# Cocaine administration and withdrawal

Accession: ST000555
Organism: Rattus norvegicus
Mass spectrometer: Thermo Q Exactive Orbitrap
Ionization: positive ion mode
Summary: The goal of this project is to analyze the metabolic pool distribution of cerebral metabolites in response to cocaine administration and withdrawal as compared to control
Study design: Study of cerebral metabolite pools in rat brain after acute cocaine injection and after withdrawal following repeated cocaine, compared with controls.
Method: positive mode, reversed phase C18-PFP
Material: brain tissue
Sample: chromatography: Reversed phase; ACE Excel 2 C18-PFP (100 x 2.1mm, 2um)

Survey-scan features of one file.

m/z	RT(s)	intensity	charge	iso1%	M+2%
751.2	162	1.0e5	-	-	-
539.6	162	5.4e4	-	-	-
682.4	162	4.4e4	-	-	-
644.2	162	3.9e4	-	-	-
251.1	163	1.6e5	1	16	8
267.9	163	1.5e5	1	15	-
674.2	163	6.9e4	1	57	-
313.1	163	4.4e4	-	-	-
357.1	163	4.3e4	-	-	-
898.6	163	3.1e4	-	-	-
559.5	163	7.7e4	-	-	-
451.8	163	6.8e4	1	24	-
761.3	163	4.9e4	-	-	-
701.1	163	4.2e4	-	-	-
718.4	163	4.1e4	1	66	-
526.2	163	4.5e4	-	-	-
330.9	163	4.4e4	-	-	-
802.0	163	4.4e4	-	-	-
824.8	163	4.4e4	-	-	-
611.2	163	4.2e4	-	-	-
948.3	163	3.8e4	-	-	-
783.4	163	3.8e4	-	-	-
462.9	163	3.6e4	-	-	-
882.1	163	3.6e4	-	-	-
729.6	163	3.2e4	-	-	-
231.1	164	9.4e4	-	-	-
257.6	164	7.1e4	-	-	-
386.2	164	4.5e4	1	30	-
156.2	164	4.3e4	-	-	-
723.8	164	4.3e4	-	-	-
384.0	164	3.8e4	-	-	-
724.6	164	3.8e4	-	-	-
154.2	164	1.4e5	-	-	-
347.9	164	1.2e5	-	-	-
367.9	164	9.4e4	1	26	-
231.3	164	9.0e4	-	-	-
367.1	164	6.0e4	-	-	-
860.5	164	5.4e4	-	-	-
850.9	164	4.4e4	-	-	-
660.5	164	4.4e4	-	-	-
855.8	164	4.1e4	1	81	-
466.2	164	4.0e4	-	-	-
857.7	164	3.3e4	-	-	-
414.3	164	3.3e4	-	-	-
370.0	164	3.1e4	-	-	-
350.9	165	1.2e5	-	-	-
939.6	165	5.0e4	-	-	-
351.9	165	4.8e4	-	-	-
570.4	165	4.6e4	-	-	-
353.0	165	4.4e4	-	-	-
466.6	165	3.7e4	-	-	-
627.6	165	3.7e4	-	-	-
288.3	165	3.6e4	-	-	-
958.6	165	3.2e4	-	-	-
557.9	165	4.8e4	-	-	-
704.8	165	4.6e4	-	-	-
756.6	165	4.2e4	-	-	-
464.4	165	3.6e4	-	-	-
863.4	165	3.3e4	-	-	-
647.9	165	6.7e4	-	-	-
438.0	165	6.1e4	-	-	-
184.1	165	4.5e4	-	-	-
662.8	165	4.0e4	1	62	-
667.5	165	3.8e4	-	-	-
666.3	165	3.7e4	-	-	-
876.6	165	3.7e4	-	-	-
543.2	165	3.6e4	-	-	-
669.9	166	1.3e5	1	51	-
543.8	166	5.4e4	-	-	-
457.3	166	5.3e4	-	-	-
672.5	166	4.3e4	-	-	-
407.2	166	4.3e4	-	-	-
697.3	166	4.2e4	-	-	-
693.0	166	4.2e4	-	-	-
593.0	166	3.9e4	-	-	-
866.5	166	3.6e4	-	-	-
659.1	166	3.3e4	-	-	-
533.7	166	3.2e4	-	-	-
661.6	166	3.2e4	-	-	-
652.2	166	8.2e4	1	40	-
814.9	166	5.5e4	-	-	-
339.2	166	5.0e4	-	-	-
590.6	166	4.6e4	-	-	-
815.5	166	4.2e4	1	69	-
373.1	167	1.2e5	1	31	9
660.2	167	8.3e4	-	-	-
561.9	167	4.6e4	-	-	-
469.7	167	4.4e4	-	-	-
696.8	167	3.9e4	-	-	-
206.3	167	3.7e4	-	-	-
568.5	167	3.5e4	-	-	-
842.2	167	3.3e4	-	-	-
180.2	167	1.2e5	-	-	-
495.7	167	8.0e4	1	38	-
568.0	167	4.3e4	-	-	-
618.2	167	3.8e4	-	-	-
238.1	167	1.4e5	1	17	-
824.4	167	1.4e5	1	70	-
985.7	167	9.7e4	-	-	-
537.2	167	5.8e4	-	-	-
240.2	167	5.7e4	-	-	-
741.6	167	4.5e4	-	-	-
470.0	167	4.0e4	-	-	-
334.2	167	3.4e4	-	-	-
742.9	168	8.2e4	1	48	30
323.2	168	8.0e4	1	22	-
535.9	168	4.8e4	-	-	-
928.8	168	3.3e4	-	-	-
631.0	168	3.3e4	1	56	-
800.4	168	3.1e4	-	-	-
780.3	168	3.1e4	1	60	-
928.3	168	5.2e4	-	-	-
629.9	168	4.8e4	-	-	-
624.4	168	4.4e4	-	-	-
819.3	168	4.1e4	-	-	-
602.6	168	3.9e4	-	-	-
622.5	168	3.6e4	-	-	-
531.5	168	3.5e4	-	-	-
621.1	168	3.3e4	-	-	-
149.1	169	1.4e5	-	-	-
493.6	169	9.2e4	-	-	-
178.1	169	7.5e4	-	-	-
161.0	169	7.0e4	-	-	-
563.6	169	6.1e4	-	-	-
652.7	169	5.6e4	-	-	-
739.3	169	5.5e4	-	-	-
643.1	169	5.5e4	-	-	-
619.8	169	4.7e4	-	-	-
750.9	169	3.9e4	-	-	-
987.3	169	3.9e4	-	-	-
162.1	169	3.5e4	-	-	-
731.3	169	3.4e4	-	-	-
789.6	169	3.3e4	-	-	-
872.8	169	3.7e4	-	-	-
804.4	169	3.6e4	-	-	-
600.7	169	3.5e4	-	-	-
492.1	169	1.1e5	-	-	-
727.3	169	8.4e4	-	-	-
545.5	169	6.4e4	-	-	-
969.4	169	5.9e4	-	-	-
873.8	169	5.6e4	-	-	-
371.2	169	5.5e4	1	38	-
762.4	169	4.6e4	-	-	-
393.2	169	3.8e4	-	-	-
522.1	169	3.4e4	-	-	-
882.2	169	3.1e4	-	-	-
462.3	169	3.1e4	-	-	-
492.3	170	1.1e5	-	-	-
561.1	170	6.5e4	1	42	-
340.3	170	6.3e4	1	34	-
430.3	170	5.4e4	-	-	-
667.0	170	4.9e4	-	-	-
165.1	170	4.9e4	-	-	-
524.3	170	4.6e4	-	-	-
197.0	170	4.6e4	-	-	-
664.8	170	4.2e4	-	-	-
205.1	170	4.1e4	-	-	-
693.6	170	3.5e4	-	-	-
835.6	170	3.1e4	-	-	-
561.5	170	9.0e4	1	30	-
762.0	170	6.3e4	-	-	-
868.0	170	5.4e4	-	-	-
595.2	170	5.3e4	-	-	-
897.0	170	5.1e4	-	-	-
699.5	170	4.4e4	-	-	-
454.5	170	4.3e4	-	-	-
486.3	170	3.9e4	-	-	-
665.2	170	3.0e4	-	-	-
574.6	171	7.8e4	-	-	-
605.4	171	6.2e4	1	34	-
315.2	171	4.3e4	-	-	-
827.8	171	3.4e4	-	-	-
495.1	171	3.2e4	-	-	-
532.5	171	8.3e4	-	-	-
680.0	171	8.2e4	1	28	-
679.2	171	8.0e4	-	-	-
610.0	171	5.2e4	-	-	-
738.2	171	3.7e4	-	-	-
638.0	171	3.4e4	-	-	-
237.1	171	3.2e4	-	-	-
555.5	171	3.1e4	-	-	-
339.2	171	9.7e4	-	-	-
846.1	171	8.5e4	1	43	-
333.2	171	4.8e4	-	-	-
194.2	171	4.7e4	-	-	-
852.8	171	4.1e4	1	48	-
704.3	171	3.7e4	-	-	-
276.2	171	3.3e4	-	-	-
590.9	171	3.2e4	-	-	-
753.8	172	1.5e5	1	20	-
508.4	172	1.1e5	-	-	-
593.1	172	1.1e5	-	-	-
399.2	172	9.5e4	1	19	-
890.6	172	7.7e4	1	67	-
475.8	172	6.6e4	1	34	-
271.1	172	5.6e4	-	-	-
751.4	172	4.4e4	-	-	-
447.1	172	3.1e4	-	-	-
860.9	172	1.2e5	-	-	-
508.2	172	8.7e4	-	-	-
